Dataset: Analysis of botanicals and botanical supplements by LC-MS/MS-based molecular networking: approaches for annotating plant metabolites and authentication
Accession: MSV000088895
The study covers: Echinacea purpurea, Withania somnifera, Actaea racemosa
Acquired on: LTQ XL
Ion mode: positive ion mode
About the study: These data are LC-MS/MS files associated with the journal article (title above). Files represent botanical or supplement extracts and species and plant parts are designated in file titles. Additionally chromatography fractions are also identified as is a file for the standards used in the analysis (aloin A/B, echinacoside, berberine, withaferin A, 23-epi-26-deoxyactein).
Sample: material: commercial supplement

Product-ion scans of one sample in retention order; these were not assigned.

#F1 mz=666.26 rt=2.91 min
strong (>30%): 468.22 630.17 648.14
medium (5-30%): 306.11 402.20 432.22 450.16 612.24
weak (<5%): 240.14 270.13 288.13 324.12 414.07 420.13 486.16

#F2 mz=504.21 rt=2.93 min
strong (>30%): 468.25 486.24
medium (5-30%): 306.15 324.07 450.18
weak (<5%): 288.14 432.05

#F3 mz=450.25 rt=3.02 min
strong (>30%): 305.03 432.13
medium (5-30%): 252.07 288.07 390.18
weak (<5%): 289.14 329.03 335.17 347.14 372.20 414.01

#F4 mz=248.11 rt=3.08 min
strong (>30%): 182.03 230.05
medium (5-30%): 163.99 194.04 211.98
weak (<5%): 85.92 97.93 104.03 115.93 206.94

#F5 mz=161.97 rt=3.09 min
strong (>30%): 59.84 102.93 143.95 162.05
medium (5-30%): 84.84 101.86 126.93
weak (<5%): 71.79 83.89 114.77 126.05 144.87 152.62

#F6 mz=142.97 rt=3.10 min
strong (>30%): 101.85 124.94 143.00
medium (5-30%): 96.92
weak (<5%): 96.12 98.98

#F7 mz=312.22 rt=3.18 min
strong (>30%): 197.99 294.10
medium (5-30%): 258.12 264.06 276.09 280.16 281.43
weak (<5%): 103.96 135.93 161.91 180.04 216.16 221.72 229.32 230.63 245.02 251.73 277.03 289.02 291.19 302.94 304.71

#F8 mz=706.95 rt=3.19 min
strong (>30%): 365.17 587.09
medium (5-30%): 424.89 467.08 484.26 496.95 544.23 545.08 688.18
weak (<5%): 393.14 436.76 479.20 485.11 526.26 527.14 582.43 689.37

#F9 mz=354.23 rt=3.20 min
strong (>30%): 264.15 273.11 345.16
medium (5-30%): 255.16 324.20 336.20
weak (<5%): 174.13 182.98 315.19

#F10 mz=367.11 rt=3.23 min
strong (>30%): 307.09 349.10
medium (5-30%): 168.97 185.00 187.02 202.95 205.03 247.11 305.04 306.28 347.07 367.14
weak (<5%): 185.95 203.95 244.92 277.18 319.13

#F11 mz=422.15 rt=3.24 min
strong (>30%): 242.13 260.06 404.19
medium (5-30%): 193.95 232.07 394.19
weak (<5%): 127.89 226.03 376.21

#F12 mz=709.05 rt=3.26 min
strong (>30%): 365.07 366.09
medium (5-30%): 426.03 537.06 587.19 588.07
weak (<5%): 485.91 546.03

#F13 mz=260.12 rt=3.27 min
strong (>30%): 242.03
medium (5-30%): 115.95 127.88 214.12 232.11

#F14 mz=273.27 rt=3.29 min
strong (>30%): 255.27 264.30
medium (5-30%): 183.10 192.13 243.12
weak (<5%): 213.04 228.17 234.49 263.25

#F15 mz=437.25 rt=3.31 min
strong (>30%): 275.01 347.02 377.08 419.12
medium (5-30%): 202.94 257.01 305.11 317.03 365.14 378.16
weak (<5%): 184.86 355.36 420.13 437.13

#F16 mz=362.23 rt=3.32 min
strong (>30%): 272.02 281.11 353.29
medium (5-30%): 272.63 332.16 344.08
weak (<5%): 181.96 190.96 251.12 262.98 323.18 344.88

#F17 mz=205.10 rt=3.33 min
strong (>30%): 150.96 168.96 186.98
medium (5-30%): 97.80 108.80 125.91 138.90 141.10 143.89 144.99 156.85 184.16 193.02 195.81
weak (<5%): 60.88 95.82 96.97 126.92 161.95 162.86 174.91 177.00

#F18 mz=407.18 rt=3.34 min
strong (>30%): 245.05 347.09 389.08
medium (5-30%): 202.98 227.09 287.14 305.10 348.21
weak (<5%): 185.06 317.07 329.09 364.09 390.12 407.19

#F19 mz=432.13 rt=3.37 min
strong (>30%): 233.95 347.04 372.10
medium (5-30%): 202.98 216.00 252.04 270.07 275.07 287.03 329.12 414.12
weak (<5%): 184.99 192.01 204.13 305.01 396.02

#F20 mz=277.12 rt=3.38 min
strong (>30%): 204.87 235.04 259.02
medium (5-30%): 184.97 186.92 217.04 219.29 231.10 241.00 246.94 260.17
weak (<5%): 114.90 156.99 168.95 174.86 198.99 202.89 210.92 222.46 233.14 245.04 249.23

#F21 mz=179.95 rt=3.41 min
strong (>30%): 161.96 179.98
medium (5-30%): 119.86 134.06 138.83 143.93 147.00
weak (<5%): 80.97 98.07 110.92 116.92 118.95 132.97 135.96 137.90 144.68 149.01 150.05 151.95 158.82 159.51 163.00

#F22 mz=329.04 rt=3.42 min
strong (>30%): 166.98 184.98
medium (5-30%): 259.05 269.07 285.00 301.14 310.32 311.08
weak (<5%): 148.93 203.00 241.00 283.02 296.22 299.10 319.72

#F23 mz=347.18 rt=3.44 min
strong (>30%): 259.06 329.07
medium (5-30%): 184.97 257.16 287.08 315.06
weak (<5%): 182.94 202.88 255.08 256.08 265.68 273.05 286.37 301.02 317.36 330.07 338.72 347.22

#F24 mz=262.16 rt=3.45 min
strong (>30%): 262.16
medium (5-30%): 150.90 189.17 190.03 217.07 244.09
weak (<5%): 124.06 135.93 175.36 176.03 177.10 178.96 191.18 200.03 202.94 204.10 216.10 218.11 220.87 234.09 245.21 252.93

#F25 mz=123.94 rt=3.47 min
strong (>30%): 82.90 92.88 123.93
medium (5-30%): 82.12 94.89 95.90 103.34 105.88 111.79 114.57
weak (<5%): 69.80 109.29 110.00 116.48

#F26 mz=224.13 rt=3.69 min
strong (>30%): 123.95
medium (5-30%): 92.91 182.91
weak (<5%): 203.32

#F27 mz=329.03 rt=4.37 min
strong (>30%): 167.01 185.01
medium (5-30%): 241.15 259.10 269.03 285.04 301.14 311.09
weak (<5%): 148.86 226.94 228.97 258.18 283.11 286.08 295.78 298.87 310.07

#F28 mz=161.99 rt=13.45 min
strong (>30%): 119.99 162.10
medium (5-30%): 133.97 143.95
weak (<5%): 93.20 102.88 116.88 117.89 120.95 141.04 146.93

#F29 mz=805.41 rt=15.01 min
strong (>30%): 643.34 743.48 805.44
medium (5-30%): 305.09 347.19 365.10 644.45 744.59 787.44
weak (<5%): 274.96 419.32 463.25 481.46 581.57 621.35 685.50 693.93 761.68 769.01 771.45 774.60 788.54

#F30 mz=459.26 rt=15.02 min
strong (>30%): 269.10 287.13 405.33 423.27
medium (5-30%): 251.26 253.26 293.36 359.35 387.37 441.21
weak (<5%): 249.14 271.19 279.18 305.14 311.31 329.04 354.28 369.36

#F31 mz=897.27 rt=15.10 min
strong (>30%): 879.34
medium (5-30%): 486.21 671.45 689.26 880.24
weak (<5%): 442.30 467.21 653.15 747.41 780.91 833.03 834.31 851.23 861.45 862.30

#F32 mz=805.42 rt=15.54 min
strong (>30%): 643.40 805.43
medium (5-30%): 305.11 365.10 644.45 685.46 761.36 787.46
weak (<5%): 275.17 346.90 419.18 463.29 481.43 518.24 703.25 706.06 709.67 715.24 762.52 773.48 788.52

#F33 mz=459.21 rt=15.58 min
strong (>30%): 269.09 287.14 405.23 423.36
medium (5-30%): 251.17 253.18 311.15 359.31 387.35 441.21
weak (<5%): 155.08 183.27 201.10 209.04 255.22 279.14 289.23 293.19 329.12 369.22 377.37 401.04

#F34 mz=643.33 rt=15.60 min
strong (>30%): 581.40 599.38 625.48 643.55
medium (5-30%): 338.17 439.50 463.54 481.47 495.52 515.17 517.53 523.64 526.68 539.35 541.44 545.09 553.27 571.23 584.87 606.93 613.34 624.87

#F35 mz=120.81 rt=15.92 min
strong (>30%): 92.77 120.93
medium (5-30%): 78.80 100.02 101.86 104.85
weak (<5%): 93.55 102.92 111.86

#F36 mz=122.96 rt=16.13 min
strong (>30%): 81.84
medium (5-30%): 81.10 94.95 122.95

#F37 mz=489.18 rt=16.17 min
strong (>30%): 317.09
medium (5-30%): 281.19 299.09 417.23 425.34 435.31 453.33 471.39
weak (<5%): 211.10 253.20 255.06 271.30 283.14 329.08 341.18 373.01 389.35 407.31

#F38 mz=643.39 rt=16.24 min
strong (>30%): 223.12 364.30 379.19 462.09 488.25 513.45 625.33
medium (5-30%): 224.87 328.93 330.19 337.88 340.15 429.21 463.35 481.46 491.27 506.08 511.15 524.92 553.12 571.85 619.84

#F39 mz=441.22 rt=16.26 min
strong (>30%): 405.22 423.33
medium (5-30%): 209.06 251.12 253.08 277.18 283.27 287.15 309.15 367.17 381.22 387.30 394.91
weak (<5%): 169.21 249.14 255.16 269.23 271.21 293.20 295.24 311.18 379.39

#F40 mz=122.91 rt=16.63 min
strong (>30%): 81.89
medium (5-30%): 80.95 94.87 122.96
weak (<5%): 101.90 102.50 111.43

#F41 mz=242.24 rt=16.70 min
strong (>30%): 142.00 184.15 186.09
medium (5-30%): 99.88 129.94 242.20
weak (<5%): 201.03 223.95

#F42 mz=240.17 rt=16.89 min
strong (>30%): 94.91 108.97 182.97 240.08
medium (5-30%): 70.96 80.86 82.95 84.87 96.99 122.89 165.02 198.76 212.21 221.99
weak (<5%): 78.95 98.91 158.00 163.03 194.26 212.97 219.62 231.12

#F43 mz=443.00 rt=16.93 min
strong (>30%): 407.34 425.26
medium (5-30%): 198.87 237.12 250.92 253.11 267.17 271.14 277.32 279.21 283.09 293.19 295.04 311.19 313.34 371.24 379.37 382.48 384.87 389.34 397.21 402.35

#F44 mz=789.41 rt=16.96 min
strong (>30%): 627.38 789.45
medium (5-30%): 305.01 347.09 365.06 628.38
weak (<5%): 366.06 417.28 419.12 511.24 609.29 661.46 662.55 669.49 677.37 745.52 746.55 761.52 762.70 771.38

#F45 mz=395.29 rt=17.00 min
strong (>30%): 304.90 335.19 377.29
medium (5-30%): 209.13 237.10 244.96 253.21 279.12 293.32 305.93 307.18 314.28 326.35 333.27 337.19 349.22 363.21 364.91 371.24 386.25 386.85 389.38

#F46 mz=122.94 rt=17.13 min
strong (>30%): 81.74
medium (5-30%): 81.06 94.89 102.18 122.90
weak (<5%): 78.88

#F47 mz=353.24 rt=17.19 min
strong (>30%): 317.22 335.23
medium (5-30%): 181.03 195.03 208.98 223.07 235.17 237.00 239.04 249.18 253.17 265.06 279.18 293.38 294.66 295.27 307.14 309.39 312.04 317.84
weak (<5%): 250.93 277.04

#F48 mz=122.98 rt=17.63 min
strong (>30%): 81.89 122.88
medium (5-30%): 81.13 94.98 102.34

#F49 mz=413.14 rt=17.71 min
strong (>30%): 209.07 223.09 283.14
medium (5-30%): 122.84 136.99 206.93 251.05 307.24 321.23 325.14 339.06 353.16 354.93 381.08 395.18
weak (<5%): 193.05 267.15 281.05 297.01 301.40 337.18 367.09

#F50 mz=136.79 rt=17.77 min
strong (>30%): 94.89 108.90
medium (5-30%): 66.88 80.91 92.80 94.28 106.83 115.58 116.40 118.94 125.01 136.93
weak (<5%): 118.24 122.13

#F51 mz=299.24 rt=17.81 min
strong (>30%): 281.09
medium (5-30%): 98.90 175.02 211.09 237.98 253.19 254.24 258.10 263.19 268.31 271.02
weak (<5%): 225.04 229.15 255.80 282.14

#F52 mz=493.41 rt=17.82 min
strong (>30%): 475.27
medium (5-30%): 261.15 267.13 291.05 301.16 307.40 321.17 329.04 331.17 355.10 363.16 375.09 379.36 395.08 405.28 431.23 433.21 434.85 449.33 452.17 456.91 476.53

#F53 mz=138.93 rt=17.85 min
strong (>30%): 96.99 120.95
medium (5-30%): 92.87 94.86 97.75 110.97 117.95 126.90 138.94
weak (<5%): 68.95 78.91 80.82 109.02 129.97

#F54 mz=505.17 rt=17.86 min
strong (>30%): 333.18
medium (5-30%): 263.16 315.08 441.32 451.35 469.35 487.20
weak (<5%): 219.07 255.06 281.18 297.16 311.10 335.16 353.27 375.30 405.30 417.23 423.28 433.20

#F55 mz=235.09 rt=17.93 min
strong (>30%): 179.02 194.02 217.10
medium (5-30%): 108.94 122.96 159.14 167.21 173.14 176.92 189.08 190.85 192.94 199.10 207.15 225.96 234.98
weak (<5%): 94.96 106.91 163.07 175.03 211.75 219.86

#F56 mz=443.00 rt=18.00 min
strong (>30%): 407.29 425.38
medium (5-30%): 138.99 185.33 210.97 237.13 249.16 253.16 255.13 267.22 277.13 279.31 283.06 307.14 326.54 336.16 369.16 371.02 385.02 389.37 397.11 424.16

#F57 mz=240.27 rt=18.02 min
strong (>30%): 94.95 109.00 183.02 240.21
medium (5-30%): 80.93 82.91 84.95 96.94 122.92 165.00 195.93 198.96 211.96 222.08
weak (<5%): 70.98 78.84 99.00 170.01 177.97 194.19 225.23

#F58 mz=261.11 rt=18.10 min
strong (>30%): 202.94 219.38 220.05 233.07 243.10 261.33
medium (5-30%): 127.07 149.80 150.92 183.11 185.04 190.15 195.56 199.10 201.02 205.20 215.02 224.96 237.68 240.27 246.07 247.09

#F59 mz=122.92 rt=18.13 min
strong (>30%): 81.77 122.88
medium (5-30%): 80.81 94.93 102.47

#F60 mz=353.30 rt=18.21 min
strong (>30%): 265.18 295.00 335.29
medium (5-30%): 162.97 180.98 195.11 209.00 219.06 223.02 225.07 235.05 237.10 251.09 256.83 275.27 279.13 291.14 293.11 307.12 308.97 317.23
weak (<5%): 221.09

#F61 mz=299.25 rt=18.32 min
strong (>30%): 268.30
medium (5-30%): 281.12 282.33
weak (<5%): 98.92 122.97 211.05 238.22 253.15 257.36 258.06 261.06

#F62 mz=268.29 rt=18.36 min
strong (>30%): 80.79 94.84 108.94 110.95 122.93 136.93 211.18 268.22
medium (5-30%): 83.00 84.87 96.94 151.06 193.13 208.98 209.93 221.83 226.99 240.22 247.89 250.06
weak (<5%): 78.85 237.40

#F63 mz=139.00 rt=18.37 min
strong (>30%): 96.92 120.98 138.88
medium (5-30%): 92.93 94.94 97.79 110.86 117.83 118.64
weak (<5%): 56.75 68.90 80.81 82.85 96.23 114.04 127.29
